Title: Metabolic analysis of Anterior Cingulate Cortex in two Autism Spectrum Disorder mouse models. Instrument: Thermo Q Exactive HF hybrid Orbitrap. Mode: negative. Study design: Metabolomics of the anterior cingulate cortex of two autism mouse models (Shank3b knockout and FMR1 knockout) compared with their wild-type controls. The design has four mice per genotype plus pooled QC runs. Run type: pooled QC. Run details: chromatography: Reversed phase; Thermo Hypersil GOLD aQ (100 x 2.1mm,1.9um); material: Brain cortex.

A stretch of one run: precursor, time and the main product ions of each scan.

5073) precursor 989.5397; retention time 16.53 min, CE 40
mz,intensity
468.218,13
501.093,100
713.547,14
727.306,15
745.313,36

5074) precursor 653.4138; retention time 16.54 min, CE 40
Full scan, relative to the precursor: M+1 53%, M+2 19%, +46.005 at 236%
mz,intensity
76.094,17
149.115,22
302.293,85
409.191,100
624.351,17
653.411,35

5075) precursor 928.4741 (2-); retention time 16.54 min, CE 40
mz,intensity
146.180,23
203.451,23
204.506,22
246.780,28
279.224,23
302.299,100

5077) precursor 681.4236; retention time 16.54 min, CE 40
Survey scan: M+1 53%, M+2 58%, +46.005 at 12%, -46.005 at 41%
mz,intensity
196.177,40
266.889,35
294.007,35
302.301,100

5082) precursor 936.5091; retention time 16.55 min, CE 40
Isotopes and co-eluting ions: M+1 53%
mz,intensity
70.940,8
115.921,100
130.945,37
216.185,7
302.288,40

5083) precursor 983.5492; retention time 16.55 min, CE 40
mz,intensity
115.921,100
130.945,21
144.174,13
292.686,14
302.287,39
687.722,13
901.754,15

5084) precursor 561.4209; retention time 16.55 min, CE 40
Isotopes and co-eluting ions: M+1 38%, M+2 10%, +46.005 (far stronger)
mz,intensity
111.003,11
199.167,10
243.214,11
258.212,10
302.290,26
561.419,100

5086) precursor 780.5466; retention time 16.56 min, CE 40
mz,intensity
59.014,42
76.940,31
78.959,47
255.236,39
302.282,100
391.744,37
474.023,40

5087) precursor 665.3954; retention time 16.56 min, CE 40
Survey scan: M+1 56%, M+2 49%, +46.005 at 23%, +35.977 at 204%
mz,intensity
63.916,36
100.884,37
132.928,40
152.043,38
154.951,46
302.277,100
358.410,39
649.138,44

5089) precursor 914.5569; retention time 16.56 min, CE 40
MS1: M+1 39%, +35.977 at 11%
mz,intensity
129.028,32
154.109,27
202.959,36
255.231,29
302.309,100
506.344,35

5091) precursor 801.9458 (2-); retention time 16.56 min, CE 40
mz,intensity
112.953,13
146.453,14
152.996,57
154.219,13
186.813,14
255.234,100
281.250,22
302.291,51
368.444,12
719.460,43

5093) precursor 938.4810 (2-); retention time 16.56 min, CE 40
mz,intensity
302.300,90
938.488,100
954.924,31
1867.890,29

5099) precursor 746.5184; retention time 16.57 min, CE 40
mz,intensity
77.978,25
78.959,82
116.057,25
121.955,27
172.954,26
255.234,99
281.251,31
283.243,37
302.306,100
327.234,83
501.089,33
502.088,34
686.344,37
746.520,41

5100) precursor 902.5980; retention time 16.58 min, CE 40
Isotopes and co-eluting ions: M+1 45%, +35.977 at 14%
mz,intensity
62.898,32
78.959,67
80.965,38
110.027,36
291.080,35
302.287,100
305.945,41
331.178,42
872.934,44

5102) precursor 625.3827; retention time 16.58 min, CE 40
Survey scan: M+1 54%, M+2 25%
mz,intensity
210.956,5
212.934,3
302.298,5
363.149,36
365.130,8
381.102,2
381.160,100
381.217,2
625.381,20

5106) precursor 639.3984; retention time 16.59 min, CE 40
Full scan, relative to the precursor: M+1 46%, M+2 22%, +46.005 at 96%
mz,intensity
224.971,4
237.752,3
302.304,9
363.150,34
379.144,5
381.164,4
395.175,100
408.962,3
639.399,30

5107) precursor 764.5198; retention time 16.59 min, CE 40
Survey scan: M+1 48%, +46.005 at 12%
mz,intensity
59.014,19
78.959,26
140.012,7
196.040,6
227.202,46
255.234,44
259.245,4
274.882,9
276.712,3
281.249,56
302.298,13
303.233,100
329.249,5
456.772,4
478.297,7
644.088,4
690.508,35
764.529,26

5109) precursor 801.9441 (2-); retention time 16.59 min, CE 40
mz,intensity
120.568,22
152.996,55
158.433,16
162.996,17
255.235,100
256.236,23
281.252,20
302.281,71
391.228,22
426.002,17
715.495,20
719.463,48
735.261,19
1544.882,29

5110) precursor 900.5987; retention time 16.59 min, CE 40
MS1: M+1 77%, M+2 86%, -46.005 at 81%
mz,intensity
246.181,38
302.275,100
537.121,43
559.033,40

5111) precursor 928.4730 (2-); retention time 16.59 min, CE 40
mz,intensity
281.130,30
302.301,100
312.068,43
314.945,31
846.719,34

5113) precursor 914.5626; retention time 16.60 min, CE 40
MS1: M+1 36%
mz,intensity
302.285,100
327.237,63
465.006,52
473.942,58

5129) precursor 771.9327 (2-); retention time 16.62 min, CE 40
mz,intensity
114.174,10
152.996,43
197.485,11
220.278,10
240.217,9
255.234,60
256.238,14
281.250,100
282.254,36
283.263,19
290.091,12
302.297,49
308.297,16
309.244,27
319.617,12
353.789,11
835.290,20
1150.297,11

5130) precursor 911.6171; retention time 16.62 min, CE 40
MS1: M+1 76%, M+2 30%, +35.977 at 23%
mz,intensity
120.236,30
273.258,26
276.498,26
302.298,100

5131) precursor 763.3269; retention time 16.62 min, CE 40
mz,intensity
78.959,65
85.947,21
176.866,19
274.882,100
302.281,48
307.968,19
519.105,41

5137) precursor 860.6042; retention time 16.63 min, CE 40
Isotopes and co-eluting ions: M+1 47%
mz,intensity
78.959,53
281.250,100
302.275,53
322.808,26
402.656,27
663.939,25

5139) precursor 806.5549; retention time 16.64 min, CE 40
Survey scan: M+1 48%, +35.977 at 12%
mz,intensity
76.988,11
78.959,71
103.870,13
125.002,21
149.048,14
152.997,22
172.948,14
182.830,13
210.089,13
222.796,14
253.219,26
255.234,100
283.266,25
295.746,14
302.298,43
359.295,18

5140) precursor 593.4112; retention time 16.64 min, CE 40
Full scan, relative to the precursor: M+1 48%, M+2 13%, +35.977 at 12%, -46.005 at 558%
mz,intensity
59.223,38
60.637,45
61.259,43
69.754,40
74.646,49
90.214,41
103.807,37
114.173,39
173.436,39
187.696,39
202.482,41
269.468,41
302.302,100
334.904,44
510.774,40

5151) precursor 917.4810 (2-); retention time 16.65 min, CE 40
mz,intensity
126.056,5
138.056,3
142.051,6
150.057,2
154.051,5
168.067,3
170.046,1
229.365,1
290.089,29
291.093,2
302.298,4
581.182,3
806.936,2
895.988,2
917.481,100
1253.767,2
1544.870,16
1545.869,14

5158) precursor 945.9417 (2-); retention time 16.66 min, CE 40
mz,intensity
141.017,35
225.652,24
226.161,27
290.091,43
302.298,100
352.433,25
528.183,30
1178.793,30

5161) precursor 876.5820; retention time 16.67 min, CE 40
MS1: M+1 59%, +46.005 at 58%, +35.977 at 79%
mz,intensity
137.085,35
138.110,48
227.085,38
302.282,100
327.233,41
373.382,39
414.876,41
